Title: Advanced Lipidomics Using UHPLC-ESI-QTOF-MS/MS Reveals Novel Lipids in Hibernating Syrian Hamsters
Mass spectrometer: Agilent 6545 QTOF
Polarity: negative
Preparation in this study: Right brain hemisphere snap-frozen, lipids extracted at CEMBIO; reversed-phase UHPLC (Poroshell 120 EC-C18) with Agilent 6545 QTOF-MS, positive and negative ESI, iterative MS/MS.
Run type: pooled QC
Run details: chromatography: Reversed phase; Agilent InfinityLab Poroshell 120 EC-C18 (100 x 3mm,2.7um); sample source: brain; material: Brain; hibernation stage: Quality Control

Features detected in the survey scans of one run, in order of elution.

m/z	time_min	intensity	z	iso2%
593.019	8.30	1.9e3	-	-
172.829	8.30	8.2e2	-	-
228.938	8.31	1.3e3	-	-
387.025	8.32	3.0e3	-	-
887.567	8.32	2.9e3	-	-
934.589	8.32	8.2e2	-	-
347.010	8.32	2.3e3	-	-
847.556	8.32	1.5e3	1	-
429.013	8.32	1.2e3	-	-
551.012	8.32	8.3e2	-	-
854.591	8.33	2.1e3	1	-
168.835	8.33	9.6e2	-	-
180.975	8.34	1.5e3	-	-
170.832	8.34	1.3e3	-	-
469.026	8.35	2.0e3	1	-
521.274	8.36	1.6e3	-	-
223.019	8.36	1.5e3	-	-
1006.009	8.36	1.2e3	-	-
143.991	8.36	1.1e3	-	-
427.017	8.37	8.0e2	-	-
265.007	8.37	8.5e2	-	-
345.014	8.37	8.1e2	-	-
804.575	8.38	6.3e3	1	18
788.525	8.38	2.4e3	-	-
511.016	8.38	2.0e3	-	-
913.579	8.38	2.0e3	1	-
517.297	8.39	1.4e3	-	-
822.526	8.40	2.0e3	1	-
482.298	8.40	1.0e3	-	-
860.591	8.41	3.6e3	1	24
519.288	8.41	1.4e3	-	-
789.528	8.41	1.2e3	-	-
768.553	8.42	4.4e3	1	18
468.281	8.42	3.4e3	-	-
158.938	8.42	1.2e3	-	-
968.596	8.43	1.0e3	1	-
904.527	8.43	8.1e2	1	-
792.553	8.44	3.0e3	1	-
455.278	8.45	1.0e3	-	-
854.511	8.46	3.0e3	1	-
804.471	8.46	1.5e3	1	-
1075.527	8.46	1.4e3	-	-
846.600	8.46	1.4e3	1	-
853.513	8.46	9.8e2	-	-
926.505	8.46	8.5e2	1	-
868.507	8.47	1.1e3	1	-
992.521	8.47	4.5e3	1	-
622.270	8.47	2.5e3	1	-
540.268	8.47	1.7e3	1	-
682.291	8.47	1.5e3	1	-
518.296	8.47	1.2e3	-	-
482.428	8.47	1.0e3	-	-
292.202	8.47	8.7e2	-	-
866.468	8.47	8.4e2	1	-
1494.030	8.48	1.3e3	1	48
713.512	8.48	1.3e3	-	-
764.295	8.48	1.2e3	1	-
892.473	8.48	1.1e3	1	-
1156.525	8.48	1.1e3	1	-
1516.012	8.48	1.0e3	1	51
101.933	8.49	2.6e3	-	-
790.535	8.49	2.2e3	-	-
788.557	8.49	1.9e3	1	-
831.498	8.49	1.9e3	-	-
600.288	8.49	1.5e3	1	-
844.489	8.49	1.3e3	1	-
950.510	8.49	1.1e3	1	-
850.498	8.49	9.2e2	1	-
786.275	8.49	8.3e2	-	-
911.521	8.50	5.6e3	1	-
468.281	8.50	3.5e3	-	-
727.528	8.50	2.8e3	1	-
1074.523	8.50	2.6e3	-	-
395.313	8.50	2.5e3	-	-
812.543	8.50	2.2e3	-	-
867.593	8.50	2.1e3	-	-
704.273	8.50	1.6e3	-	-
796.548	8.50	1.2e3	-	-
842.590	8.51	5.0e3	1	19
994.528	8.51	8.7e2	-	-
306.218	8.51	8.2e2	-	-
126.057	8.51	8.1e2	-	-
763.515	8.51	8.0e2	-	-
776.523	8.52	5.1e3	1	-
787.555	8.52	4.0e3	-	-
791.538	8.52	1.0e3	-	-
948.593	8.52	9.6e2	-	-
866.590	8.52	4.4e3	-	-
858.525	8.52	3.4e3	-	-
924.594	8.52	1.4e3	-	-
941.531	8.52	9.3e2	-	-
889.636	8.53	1.0e3	-	-
771.521	8.53	8.0e2	-	-
751.527	8.54	3.3e3	1	25
813.549	8.54	1.4e3	-	-
868.596	8.54	1.1e3	-	-
1022.531	8.54	8.3e2	-	-
940.528	8.55	1.9e3	-	-
778.529	8.55	8.9e2	-	-
859.529	8.57	1.8e3	-	-
945.567	8.58	1.8e3	1	26
837.547	8.59	4.6e3	-	-
1027.569	8.59	9.9e2	-	-
443.259	8.61	1.3e3	-	-
183.004	8.62	9.9e2	-	-
182.970	8.63	1.0e3	-	-
893.608	8.63	8.8e2	-	-
115.920	8.64	1.6e3	-	-
119.923	8.66	2.1e3	-	-
854.590	8.66	2.0e3	1	-
471.280	8.66	1.1e3	-	-
776.579	8.66	9.8e2	-	-
626.303	8.67	9.4e2	1	-
1100.539	8.67	1.7e3	1	-
857.515	8.67	1.5e3	-	-
468.281	8.68	4.1e3	-	-
176.949	8.68	1.2e3	-	-
102.931	8.68	8.8e2	-	-
156.943	8.69	1.4e3	-	-
790.310	8.69	8.6e2	-	-
918.489	8.69	8.0e2	1	-
936.534	8.70	6.4e3	1	-
880.525	8.70	1.9e3	1	-
889.581	8.70	1.6e3	-	-
185.081	8.70	1.1e3	-	-
566.284	8.70	9.8e2	-	-
894.521	8.70	9.0e2	1	-
870.507	8.70	8.4e2	1	-
802.546	8.70	8.0e2	-	-
1018.536	8.71	3.1e3	1	25
782.566	8.71	2.1e3	-	-
672.496	8.71	1.6e3	-	-
1516.117	8.71	1.5e3	1	60
730.289	8.71	1.1e3	-	-
962.528	8.71	1.1e3	1	-
902.566	8.71	5.3e3	1	26
824.585	8.71	3.0e3	-	-
1020.774	8.71	1.4e3	1	-
768.580	8.71	1.3e3	1	-
708.308	8.71	1.1e3	-	-
1069.777	8.71	8.3e2	-	-
827.601	8.72	4.8e3	-	-
874.534	8.72	3.1e3	1	32
988.592	8.72	2.2e3	1	25
648.286	8.72	1.6e3	-	-
1034.790	8.72	1.4e3	1	-
1048.805	8.72	9.6e2	1	-
830.489	8.72	8.9e2	-	-
860.604	8.72	8.1e2	-	-
740.523	8.73	3.1e3	1	-
822.516	8.73	1.4e3	1	100
870.643	8.73	1.1e3	-	-
226.163	8.73	9.0e2	-	-
788.586	8.74	5.3e3	1	20
966.610	8.74	3.3e3	1	20
904.617	8.74	2.5e3	-	-
813.569	8.74	1.9e3	1	-
825.585	8.74	1.6e3	-	-
938.536	8.74	1.4e3	-	-
787.586	8.74	1.3e3	-	-
1068.774	8.74	9.1e2	-	-
906.590	8.75	1.8e3	1	-
826.550	8.75	1.1e3	1	-
997.012	8.76	1.4e3	-	-
928.529	8.76	1.2e3	1	-
816.550	8.76	8.2e2	1	-
1070.595	8.76	7.9e2	-	-
846.525	8.77	2.4e3	1	-
905.620	8.78	1.6e3	-	-
470.278	8.79	3.2e3	-	-
187.097	8.80	1.3e3	-	-
681.530	8.80	1.2e3	-	-
912.524	8.81	1.2e3	1	-
830.521	8.81	3.0e3	1	22
582.369	8.82	1.0e3	-	-
850.593	8.82	8.9e2	-	-
178.944	8.84	1.1e3	-	-
180.939	8.85	1.0e3	-	-
941.003	8.86	4.9e3	-	-
697.492	8.86	1.3e3	-	-
728.522	8.86	1.1e3	-	-
601.506	8.86	5.3e3	-	-
792.744	8.86	1.5e3	1	-
616.430	8.86	1.3e3	-	-
668.455	8.87	1.7e3	1	-
618.429	8.87	1.5e3	-	-
807.497	8.87	1.1e3	-	-
1051.526	8.87	1.0e3	1	-
1132.525	8.87	9.1e2	-	-
815.698	8.87	9.0e2	-	-
696.487	8.88	1.8e3	-	-
540.268	8.88	1.4e3	-	-
130.943	8.88	1.0e3	-	-
102.974	8.88	9.5e2	-	-
682.291	8.88	8.4e2	-	-
168.971	8.89	4.8e3	1	-
780.514	8.89	1.4e3	-	-
600.288	8.89	1.1e3	1	-
862.696	8.89	9.6e2	1	-
497.436	8.89	9.1e2	-	-
848.679	8.89	8.9e2	-	-
868.472	8.89	8.0e2	-	-
886.518	8.90	6.4e3	1	19
621.523	8.90	3.4e3	-	-
1050.523	8.90	2.0e3	-	-
622.271	8.90	1.9e3	1	-
158.974	8.90	1.7e3	-	-
602.511	8.90	1.3e3	-	-
582.508	8.90	1.0e3	-	-
968.521	8.91	3.3e3	1	21
820.775	8.91	2.2e3	1	-
704.273	8.91	1.1e3	-	-
994.525	8.91	8.4e2	-	-
844.506	8.91	8.4e2	-	-
764.295	8.91	7.9e2	-	-
752.522	8.92	4.7e3	1	17
538.510	8.92	1.6e3	-	-
624.523	8.92	1.3e3	-	-
814.695	8.92	1.2e3	-	-
828.711	8.92	1.1e3	-	-
826.594	8.93	1.1e3	-	-
916.528	8.93	9.1e2	-	-
1453.108	8.93	8.4e2	-	-
781.518	8.93	8.0e2	-	-
780.472	8.93	7.9e2	1	-
564.497	8.93	7.8e2	-	-
891.604	8.94	1.1e3	-	-
699.515	8.96	3.5e3	1	-
1117.623	8.96	2.1e3	1	-
1454.112	8.96	8.9e2	1	-
1057.603	8.96	8.1e2	-	-
1035.620	8.97	5.3e3	1	17
893.597	8.97	2.8e3	1	28
816.609	8.97	2.4e3	1	-
890.600	8.97	2.2e3	-	-
624.504	8.97	1.5e3	-	-
495.441	8.97	1.0e3	1	-
979.610	8.97	1.0e3	-	-
853.567	8.97	8.3e2	1	-
887.594	8.97	8.2e2	-	-
747.527	8.98	2.2e3	-	-
811.593	8.98	1.8e3	1	-
726.506	8.98	1.7e3	1	-
847.569	8.98	1.2e3	-	-
644.502	8.98	1.1e3	1	-
1199.627	8.98	1.0e3	1	-
872.537	8.98	8.3e2	-	-
975.599	8.99	1.4e3	1	-
842.590	8.99	1.3e3	-	-
1520.209	8.99	1.3e3	1	48
848.582	8.99	1.0e3	-	-
101.060	8.99	1.0e3	-	-
815.606	9.00	6.2e3	-	-
765.567	9.00	2.6e3	-	-
897.608	9.00	1.8e3	1	-
861.544	9.00	1.0e3	1	-
942.543	9.00	8.5e2	1	-
791.542	9.01	3.1e3	-	-
154.946	9.01	1.5e3	-	-
715.575	9.01	1.2e3	1	-
766.540	9.01	3.2e3	1	-
814.605	9.01	1.3e3	-	-
813.569	9.01	1.1e3	-	-
774.542	9.03	5.4e3	-	-
860.541	9.03	2.5e3	-	-
1605.175	9.03	1.1e3	-	-
843.591	9.03	8.9e2	-	-
1523.172	9.05	2.1e3	1	44
972.558	9.05	9.1e2	-	-
1606.179	9.06	1.1e3	1	-
729.468	9.06	2.1e3	1	17
796.581	9.06	1.3e3	-	-
1039.587	9.07	2.4e3	-	-
772.562	9.07	9.9e2	-	-
890.557	9.08	1.1e3	-	-
1526.136	9.09	3.8e3	1	49
819.575	9.09	2.5e3	-	-
850.533	9.09	1.4e3	-	-
639.567	9.09	9.3e2	1	-
1608.140	9.10	1.6e3	1	55
718.538	9.10	1.2e3	1	-
1038.584	9.11	4.5e3	-	-
768.532	9.11	2.3e3	1	47
896.559	9.11	1.5e3	-	-
817.573	9.11	1.4e3	-	-
811.471	9.11	8.2e2	-	-
1040.590	9.11	1.0e3	-	-
1482.088	9.13	2.9e3	1	-
856.529	9.13	2.3e3	-	-
978.563	9.13	8.7e2	1	-
770.604	9.13	8.0e2	-	-
897.565	9.14	9.1e2	-	-
833.525	9.15	1.4e3	-	-
1564.091	9.15	1.3e3	1	-
857.532	9.16	1.2e3	-	-
938.535	9.16	9.7e2	1	-
768.598	9.16	4.6e3	1	-
804.574	9.16	1.1e3	-	-
869.611	9.17	2.7e3	1	-
687.543	9.17	1.2e3	1	-
899.576	9.17	9.2e2	-	-
566.282	9.17	8.7e2	-	-
629.553	9.17	7.8e2	-	-
1120.586	9.18	1.5e3	1	-
833.453	9.18	1.4e3	1	-
846.507	9.18	8.2e2	-	-
626.304	9.18	7.9e2	-	-
912.533	9.19	5.2e3	1	20
888.623	9.19	2.7e3	1	-
152.991	9.19	2.6e3	-	-
760.527	9.19	2.2e3	-	-
831.592	9.19	1.3e3	1	-
877.554	9.19	1.1e3	-	-
828.619	9.19	1.1e3	1	-
648.285	9.19	7.8e2	-	-
810.526	9.20	6.6e3	-	-
868.607	9.20	5.0e3	-	-
994.536	9.20	2.1e3	1	36
628.550	9.20	1.7e3	-	-
697.516	9.21	2.4e3	-	-
1076.539	9.21	1.0e3	-	-
387.025	9.21	9.2e2	-	-
721.516	9.21	8.4e2	-	-
892.529	9.21	2.6e3	1	21
974.533	9.21	1.2e3	1	-
950.611	9.21	1.2e3	-	-
886.571	9.21	7.8e2	-	-
811.529	9.23	3.2e3	-	-
765.566	9.23	1.3e3	-	-
814.607	9.23	1.2e3	-	-
761.531	9.23	1.1e3	-	-
1552.150	9.23	1.1e3	1	-
790.588	9.24	3.9e3	1	-
811.606	9.24	1.5e3	-	-
772.590	9.24	1.1e3	1	-
840.579	9.25	4.1e3	1	-
951.613	9.25	8.4e2	1	-
764.564	9.26	3.3e3	-	-
763.568	9.26	3.6e3	-	-
1056.611	9.26	1.5e3	1	27
895.616	9.26	1.2e3	-	-
806.529	9.26	9.1e2	-	-
1508.105	9.26	9.0e2	1	-
974.609	9.28	4.4e3	1	21
582.525	9.30	1.9e3	-	-
795.615	9.30	1.0e3	1	-
523.330	9.30	1.0e3	-	-
854.727	9.31	1.0e3	-	-
673.501	9.31	8.5e2	1	-
985.600	9.31	8.4e2	-	-
158.974	9.31	8.4e2	-	-
1312.053	9.31	8.0e2	1	-
841.714	9.31	8.0e2	1	-
647.539	9.31	3.2e3	-	-
740.522	9.33	1.8e3	1	21
608.524	9.34	3.5e3	1	19
628.528	9.34	1.5e3	1	-
840.711	9.34	1.4e3	-	-
646.551	9.34	1.3e3	-	-
796.548	9.34	1.2e3	-	-
590.512	9.34	1.1e3	-	-
1548.120	9.34	8.9e2	1	-
673.493	9.35	8.7e2	-	-
123.968	9.36	1.4e3	-	-
846.791	9.36	1.2e3	1	35
903.596	9.37	2.4e3	-	-
744.554	9.37	1.9e3	1	-
167.975	9.37	1.8e3	-	-
795.550	9.37	1.7e3	-	-
916.569	9.37	1.3e3	-	-
383.174	9.37	8.4e2	-	-
580.395	9.38	3.3e3	-	-
798.581	9.38	1.2e3	1	-
621.473	9.39	5.2e3	-	-
690.506	9.39	2.3e3	1	-
843.588	9.40	2.0e3	-	-
774.543	9.41	4.9e3	1	19
1660.170	9.41	3.2e3	1	-
822.570	9.41	1.8e3	1	-
102.964	9.41	1.5e3	-	-
673.485	9.41	8.7e2	-	-
772.527	9.41	1.5e3	1	-
882.546	9.41	1.1e3	-	-
508.356	9.41	1.0e3	1	-
168.971	9.42	5.6e3	-	-
984.603	9.42	3.0e3	-	-
581.394	9.42	1.5e3	-	-
859.551	9.42	1.1e3	-	-
794.548	9.43	3.5e3	-	-
1662.175	9.43	1.8e3	1	-
846.592	9.43	1.0e3	-	-
918.619	9.44	8.3e2	1	-
917.574	9.45	8.2e2	-	-
751.546	9.46	1.9e3	-	-
998.573	9.46	8.7e2	-	-
756.487	9.46	1.3e3	-	-
1064.599	9.47	5.6e3	1	19
1146.602	9.47	1.9e3	1	25
922.575	9.47	1.9e3	1	-
858.548	9.47	1.6e3	-	-
